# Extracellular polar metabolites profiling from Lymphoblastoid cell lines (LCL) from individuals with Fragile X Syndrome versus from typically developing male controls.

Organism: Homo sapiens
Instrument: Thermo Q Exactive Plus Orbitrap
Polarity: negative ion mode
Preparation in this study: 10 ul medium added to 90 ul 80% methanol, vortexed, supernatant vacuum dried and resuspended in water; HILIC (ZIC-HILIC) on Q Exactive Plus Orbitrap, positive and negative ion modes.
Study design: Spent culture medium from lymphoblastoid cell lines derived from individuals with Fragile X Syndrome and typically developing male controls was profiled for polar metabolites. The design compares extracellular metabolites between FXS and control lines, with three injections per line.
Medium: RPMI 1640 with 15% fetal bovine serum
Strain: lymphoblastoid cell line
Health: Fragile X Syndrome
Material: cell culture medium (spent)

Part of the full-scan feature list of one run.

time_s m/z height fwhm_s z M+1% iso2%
873 80.964 4.4e5 9 - - -
873 78.958 2.7e5 15 - - -
873 81.044 2.3e5 13 - - -
873 149.035 4.7e4 31 - - -
874 136.050 3.6e5 19 - - -
874 147.030 7.2e4 6 - - -
874 172.051 6.1e4 7 - - -
874 176.057 6.0e4 4 - - -
874 155.035 5.6e4 4 - - -
874 123.030 5.6e4 6 - - -
874 217.073 5.6e4 32 - - -
874 162.077 5.6e4 34 - - -
874 255.100 4.9e4 7 - - -
874 151.061 4.9e4 25 - - -
874 104.024 4.7e4 6 - - -
874 185.046 4.6e4 9 - - -
876 115.075 2.8e5 109 - - -
880 78.958 2.5e5 70 - - -
880 118.932 4.7e4 86 - - -
881 96.976 1.5e5 70 - - -
883 91.029 4.4e5 12 - - -
883 150.066 1.9e5 22 - - -
883 94.003 8.8e4 7 - - -
883 117.020 6.7e4 25 - - -
883 146.054 6.5e4 9 - - -
883 135.066 6.1e4 37 - - -
883 199.073 5.7e4 6 - - -
887 80.964 4.4e5 6 - - -
895 121.028 3.3e5 83 - - -
900 121.028 3.3e5 28 - - -
905 90.932 2.3e5 317 - - -
905 161.913 7.1e4 113 - - -
906 136.050 3.5e5 18 - - -
906 150.066 1.9e5 22 - - -
906 108.038 9.3e4 19 - - -
906 237.089 6.4e4 3 - - -
906 156.056 6.3e4 32 - - -
906 135.019 6.2e4 32 - - -
906 174.078 5.9e4 31 - - -
906 162.030 5.7e4 28 - - -
